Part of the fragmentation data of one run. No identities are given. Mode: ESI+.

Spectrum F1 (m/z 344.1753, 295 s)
335.103/4.91
326.273/18.34
325.254/16.80
290.896/19.90
280.879/23.00
272.071/34.62
247.135/24.53
240.233/67.42
239.940/8.79
223.025/4.65
207.061/24.53
203.969/4.65
162.019/100.00
127.068/18.34
112.122/12.66

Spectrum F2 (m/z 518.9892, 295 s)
517.291/31.62
517.247/21.77
509.993/25.12
508.490/19.17
508.006/20.20
507.500/100.00
503.351/15.81
502.319/18.14
501.319/23.32
498.985/18.14
498.572/23.57
498.509/26.17
493.057/19.17
489.136/27.71
483.120/16.58
464.479/17.61
453.203/22.53
431.974/27.47
425.227/19.17
414.467/37.30
402.287/18.14
401.223/25.39
394.937/20.20
382.179/19.69
379.808/17.36
376.793/22.02
371.122/19.43
361.205/19.43
306.072/23.32
291.202/19.95
266.849/32.13
263.098/17.87
250.159/16.83
207.098/31.62
165.101/23.06
147.098/18.40

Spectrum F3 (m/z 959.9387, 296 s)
957.519/100.00
893.541/45.88
872.380/29.32
870.005/32.33
864.786/58.64
863.825/48.86
863.626/25.56
808.315/22.56
798.249/36.09
769.752/29.32
765.082/36.85
735.073/73.69
703.283/42.87
691.970/56.38
663.007/39.86
660.687/53.37
659.063/84.23
658.466/38.35
653.993/51.11
594.404/42.87
592.712/36.85
567.156/54.12
538.261/54.88
461.679/47.35
460.762/44.37
441.161/60.90
392.824/35.34
389.029/45.88
363.255/58.64
361.208/27.81
323.210/51.11
321.911/67.67
265.165/97.71
255.108/23.30
242.087/57.89
113.049/69.18

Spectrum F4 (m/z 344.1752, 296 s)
334.150/31.27
329.124/26.00
320.954/33.12
309.909/19.81
291.900/13.00
240.234/42.40
228.921/14.86
224.914/31.27
221.072/22.28
206.782/5.57
180.029/24.76
162.043/30.34
162.021/100.00
161.106/5.57
135.979/5.57

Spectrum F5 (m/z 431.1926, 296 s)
429.247/7.03
396.164/6.90
381.380/6.77
379.171/8.17
378.399/9.07
372.200/9.83
359.820/5.87
352.096/14.43
350.876/5.62
350.393/8.30
332.853/8.17
328.845/7.54
315.151/13.02
298.134/14.94
297.941/5.49
297.137/43.68
294.965/11.11
286.937/12.90
282.104/9.20
279.128/6.38
262.748/2.30
217.081/10.09
209.002/7.79
192.115/12.77
184.065/4.72
151.073/24.13
133.064/100.00
121.066/13.54

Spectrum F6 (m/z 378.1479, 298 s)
376.249/48.72
371.922/15.39
369.016/69.20
360.366/74.36
360.246/10.25
359.258/49.57
359.214/58.99
346.143/56.38
341.217/63.24
310.166/51.28
306.837/79.47
305.192/10.25
305.149/21.37
303.209/46.14
290.896/97.45
272.890/55.53
251.167/54.68
246.876/65.80
243.136/48.72
217.114/100.00
205.110/70.96
170.989/62.39
156.078/73.51

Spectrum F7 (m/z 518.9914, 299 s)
517.318/19.59
508.006/17.21
507.501/100.00
501.954/14.65
499.097/14.10
498.580/15.01
498.512/15.93
498.300/12.45
481.207/14.83
477.865/19.41
475.137/13.18
461.317/16.85
459.287/11.54
454.932/16.85
454.789/17.58
453.957/14.10
453.787/21.97
451.492/21.24
432.934/15.38
416.757/12.45
404.487/15.93
403.237/11.54
395.993/15.20
385.272/12.27
365.157/11.72
338.015/17.03
333.193/17.76
319.044/12.08
293.175/15.93
266.166/11.35
251.091/21.06
210.117/13.18
209.148/20.87
189.124/12.82
89.058/30.96
87.043/15.75

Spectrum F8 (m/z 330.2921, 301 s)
313.210/12.18
312.304/24.17
308.904/12.36
295.281/10.70
294.318/15.12
294.283/100.00
284.188/14.76
280.905/3.88
277.267/18.82
269.891/16.42
269.048/13.28
264.275/9.04
262.939/29.52
261.078/3.32
251.074/6.09
242.127/26.76
239.910/17.90
233.145/20.10
231.078/13.28
212.923/10.88
98.048/15.31

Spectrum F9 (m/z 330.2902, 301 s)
330.293/18.66
312.289/47.73
310.914/33.33
295.276/14.93
295.195/12.54
294.281/100.00
292.260/20.00
274.257/22.67
271.161/20.00
264.270/17.60
261.100/21.86
249.077/5.33
235.053/13.87
226.117/7.20
215.059/20.00
211.198/14.66
189.039/14.66
150.004/22.94
109.127/14.66
99.921/14.40

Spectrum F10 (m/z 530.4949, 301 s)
521.265/33.42
519.001/20.79
515.418/28.32
507.494/100.00
507.298/36.13
498.489/28.00
490.853/29.22
490.252/19.58
487.233/33.13
470.832/19.89
462.559/31.62
459.998/21.69
447.233/22.60
445.753/31.03
443.825/20.79
405.185/21.98
404.852/25.29
401.818/24.69
397.132/38.87
395.872/20.48
353.165/24.10
341.210/22.89
331.174/25.61
327.192/20.79
325.210/21.39
292.876/31.93
284.181/21.98
283.191/26.51
254.884/22.89
197.048/25.00
177.122/20.48
177.106/30.71
133.085/23.19
103.072/29.22
89.059/44.87
87.066/31.93

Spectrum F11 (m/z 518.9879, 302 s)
517.318/24.80
517.016/25.07
509.993/21.37
507.499/100.00
472.362/25.34
463.795/20.31
457.860/21.63
453.969/27.98
442.258/20.58
431.328/23.74
419.173/22.42
404.991/30.35
370.208/29.81
369.264/27.17
346.148/24.01
311.196/21.63
291.891/38.53
285.169/26.12
284.895/22.17
283.174/38.53
279.104/21.63
273.178/20.31
248.919/21.11
240.108/26.12
201.077/22.69
199.127/46.44
191.121/24.54
177.116/61.23
133.082/83.64
132.073/22.95
131.104/26.66
131.073/42.21
127.046/27.17
117.088/19.52
89.059/25.59
80.054/37.99

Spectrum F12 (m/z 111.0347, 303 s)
109.038/46.95
97.028/66.65
96.009/57.28
87.003/41.77
79.015/100.00
74.980/46.95

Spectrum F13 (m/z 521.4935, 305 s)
519.329/50.49
519.301/31.81
518.995/16.49
516.518/21.09
511.186/18.87
510.002/16.66
508.008/17.18
507.573/16.83
507.497/91.31
499.090/19.38
498.484/42.85
493.264/23.97
491.750/21.42
485.959/18.37
479.175/17.00
460.281/16.83
425.244/18.54
404.485/19.21
393.316/15.82
375.213/17.35
359.722/17.00
337.148/21.94
327.201/21.42
313.378/16.32
253.919/19.38
239.150/26.54
221.145/41.33
195.110/25.68
178.118/18.37
177.114/62.26
173.097/15.99
164.100/19.56
133.086/100.00
103.075/53.76
102.072/17.00
89.057/42.02

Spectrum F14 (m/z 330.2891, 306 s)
318.768/16.41
318.151/11.63
313.281/6.21
313.230/8.44
313.204/6.53
312.781/7.32
312.294/37.74
310.937/9.23
306.940/12.26
296.283/7.32
295.280/28.34
294.360/17.99
294.281/100.00
293.265/10.19
292.908/9.39
291.852/3.03
278.909/12.59
276.271/9.39
274.891/8.44
274.244/21.81
266.254/3.98
265.895/2.39
264.265/23.89
249.252/9.88
243.962/11.15
242.938/11.79
242.868/10.99
229.211/9.71
217.122/21.02
187.021/11.30
149.064/12.59
141.143/7.96

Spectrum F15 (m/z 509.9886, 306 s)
508.005/33.50
507.601/12.21
507.498/100.00
498.486/64.70
472.800/14.53
467.900/17.82
435.214/11.05
423.953/13.53
412.844/16.50
396.184/15.34
395.476/17.32
366.260/12.71
354.839/18.48
333.042/12.38
307.014/14.36
304.189/10.56
240.150/13.87
197.129/17.49
195.127/12.54
184.122/21.29
177.116/33.98
164.107/17.65
161.116/15.34
147.101/14.69
143.113/16.83
133.087/38.77
115.078/13.70
111.071/16.17
95.049/19.47
89.060/15.67

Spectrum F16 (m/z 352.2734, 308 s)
340.208/9.89
312.893/49.47
295.930/51.09
283.980/53.87
281.182/36.81
280.186/9.89
277.209/16.48
277.138/51.09
266.004/40.12
253.906/64.31
203.105/18.13
197.048/50.56
185.011/39.56
104.089/25.28
104.070/100.00

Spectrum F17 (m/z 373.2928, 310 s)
371.247/6.00
355.229/2.65
353.207/3.74
318.164/5.84
287.888/2.26
282.866/8.33
276.934/5.37
256.301/5.22
255.254/11.68
254.248/100.00
243.052/6.08
202.107/7.09

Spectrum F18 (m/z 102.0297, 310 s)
97.028/100.00
88.022/25.15
84.960/44.85

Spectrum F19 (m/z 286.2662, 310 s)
283.083/5.67
271.725/2.38
269.265/18.75
269.064/5.48
268.263/100.00
266.952/3.87
263.109/5.93
250.247/7.73
248.949/5.15
238.250/4.25
197.192/3.29
137.094/4.77

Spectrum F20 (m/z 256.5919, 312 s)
254.956/31.71
254.101/100.00
247.096/18.60
246.007/22.56
245.725/34.45
245.092/75.59
245.054/18.30
240.245/20.42
236.084/32.93
203.025/27.73
202.954/30.18
180.999/17.38
178.054/48.17
177.159/21.95
173.006/8.23
169.053/72.27
158.996/21.64
151.002/21.34
135.081/55.18
123.027/27.44

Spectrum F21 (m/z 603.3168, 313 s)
587.332/44.85
585.317/100.00
567.332/20.89
557.806/24.51
546.065/32.59
530.386/22.56
507.280/24.23
469.847/26.17
468.257/25.34
430.849/38.45
429.458/38.72
428.843/20.89
417.271/27.59
416.237/29.52
415.231/93.02
397.374/25.07
397.214/62.94
363.226/20.62
361.001/23.95
355.037/22.01
351.862/22.56
318.300/22.29
250.120/21.17
227.129/91.94
223.177/29.52
203.124/23.40
193.113/21.45
187.114/27.86
177.119/30.91
171.100/25.34
161.136/24.23
161.116/22.84
155.101/31.76
133.083/54.88
113.036/22.29
89.059/76.03

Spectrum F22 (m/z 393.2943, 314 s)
391.245/62.01
390.883/33.01
385.684/14.00
366.357/43.99
366.185/27.50
363.894/44.99
362.409/42.49
361.237/22.00
347.939/7.50
335.316/54.00
318.861/34.48
317.168/29.49
307.193/29.99
290.850/39.49
290.242/100.00
277.099/39.49
268.255/29.99
262.215/45.49
258.192/9.00
245.121/46.00
231.056/36.48
211.057/37.49
210.141/32.01
208.120/26.00
205.139/12.00
164.105/26.50
156.074/32.01
126.048/25.00
115.110/30.51
109.105/47.50

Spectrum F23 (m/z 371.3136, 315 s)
270.271/4.06
269.266/12.62
268.262/100.00
211.205/2.43

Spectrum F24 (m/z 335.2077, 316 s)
311.895/91.93
309.893/83.08
305.072/68.56
301.327/60.49
290.887/100.00
290.284/14.52
281.086/43.54
272.150/57.28
263.083/33.87
199.171/59.67
190.977/15.32

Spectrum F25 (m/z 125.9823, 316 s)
97.992/100.00

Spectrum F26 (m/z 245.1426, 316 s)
234.076/58.35
227.127/16.66
226.097/89.85
214.147/82.41
204.915/100.00
177.015/50.00

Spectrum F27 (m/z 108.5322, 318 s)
99.529/35.13
98.513/100.00
91.326/8.78
90.954/32.20
87.013/43.43

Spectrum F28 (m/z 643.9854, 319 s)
623.422/86.68
614.446/61.05
608.960/59.27
598.846/61.05
582.326/67.22
558.774/59.27
534.304/84.94
528.789/68.13
493.208/68.13
471.067/77.82
470.804/67.22
463.749/57.49
455.306/67.22
454.802/65.48
413.191/66.35
409.874/72.56
406.930/75.21
394.188/74.30
365.141/70.78
311.268/83.12
272.148/76.08
259.143/100.00
243.155/70.78
229.077/72.56
221.166/68.13
210.144/73.43
209.138/81.38
202.164/70.78
186.122/82.29
177.113/69.00
131.068/87.59
124.077/67.22
117.091/56.62
103.070/86.68
89.061/93.79
87.041/64.57

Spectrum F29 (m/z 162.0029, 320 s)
151.083/25.00
143.983/90.15
125.988/100.00
88.021/80.37

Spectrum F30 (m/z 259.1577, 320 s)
216.151/97.79
216.113/86.52
203.918/100.00
171.083/80.91
171.051/91.05
151.931/20.23
147.114/61.81
121.011/20.23
113.961/85.38

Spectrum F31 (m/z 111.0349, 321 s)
96.009/89.99
92.038/23.63
91.094/20.00
90.008/72.71
88.022/100.00
79.015/83.64
74.971/88.18

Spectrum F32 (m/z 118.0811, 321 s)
116.146/29.41
115.994/100.00
115.501/78.98

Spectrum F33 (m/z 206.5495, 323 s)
202.964/25.98
198.016/13.07
197.010/29.69
195.048/35.33
178.998/12.01
178.107/15.37
160.991/10.42
151.928/21.56
106.035/26.68
105.032/100.00

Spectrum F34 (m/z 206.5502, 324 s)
204.057/6.73
197.014/10.77
195.049/9.66
188.024/5.70
178.997/22.25
161.994/4.43
160.996/8.15
160.988/5.86
147.000/6.10
114.877/2.30
106.082/2.69
105.033/100.00

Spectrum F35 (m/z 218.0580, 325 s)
216.024/7.82
215.023/52.73
204.124/20.43
204.058/15.80
198.012/2.61
197.011/29.27
195.045/7.82
178.998/11.74
160.992/36.82
106.037/13.48
105.031/100.00

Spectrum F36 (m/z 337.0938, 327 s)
335.224/100.00
334.972/26.70
320.928/42.84
315.168/95.62
310.839/41.00
308.900/55.28
301.169/24.22
300.183/44.72
297.114/69.56
274.095/36.64
258.183/45.97
240.980/55.91
221.125/45.97
194.909/59.00
124.117/56.53

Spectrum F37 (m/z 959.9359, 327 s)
958.009/36.57
941.463/41.45
940.025/21.14
929.802/32.53
923.182/34.97
902.005/59.35
871.242/37.41
847.651/60.15
837.421/67.47
836.871/49.60
808.756/47.16
804.115/29.27
788.845/46.33
782.958/50.40
771.366/42.28
767.478/40.65
757.032/61.79
742.923/61.79
727.672/69.94
723.426/81.30
690.684/47.16
670.711/34.97
662.704/44.72
625.188/100.00
622.391/59.35
566.968/58.55
536.750/38.21
504.817/44.72
497.039/26.82
444.788/76.42
395.356/43.09
372.164/72.35
338.103/65.06
316.147/50.40
275.118/20.32
254.030/68.27

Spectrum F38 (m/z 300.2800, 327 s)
300.283/13.06
298.159/3.63
284.296/6.77
283.283/13.11
282.279/100.00
272.095/4.76
270.924/5.20
264.274/5.20
263.191/3.24
261.916/4.86
252.264/2.80
248.939/3.44
227.071/3.58
211.204/3.14
193.195/2.90
191.085/5.01
184.936/4.03
142.135/5.60
117.102/4.27
80.945/3.73

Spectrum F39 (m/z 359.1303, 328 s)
357.224/29.28
348.994/33.00
341.912/8.41
341.136/100.00
339.902/28.28
325.122/25.25
323.117/44.78
322.256/6.06
314.861/6.73
306.250/18.51
299.902/41.08
271.923/32.67
262.916/21.54
258.712/24.24
255.935/27.27
253.912/45.44
244.908/27.27
241.041/42.06
221.081/23.90
215.063/30.97
193.161/10.10
189.111/14.14
172.942/22.21
150.065/20.87
136.924/40.72
130.871/6.06
104.070/62.95
88.035/35.02

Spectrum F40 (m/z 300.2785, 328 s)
287.245/3.51
284.851/2.70
283.280/23.68
282.279/100.00
281.938/4.55
265.253/2.37
265.225/4.07
264.264/12.70
253.265/5.45
248.989/3.98
247.091/2.60
239.054/2.65
227.056/3.79
211.207/5.11
184.934/5.07
172.118/3.27
124.121/3.51
95.087/11.18

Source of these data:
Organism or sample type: Homo sapiens
MS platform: maXis
Study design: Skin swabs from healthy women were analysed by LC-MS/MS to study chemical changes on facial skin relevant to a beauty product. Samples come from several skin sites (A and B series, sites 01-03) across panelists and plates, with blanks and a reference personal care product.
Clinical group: healthy
Method: C18 reverse phase, ESI positive, maXis
Material: facial skin swab
Extract: ethanol-water 1:1
Project: Shiseido skin samples
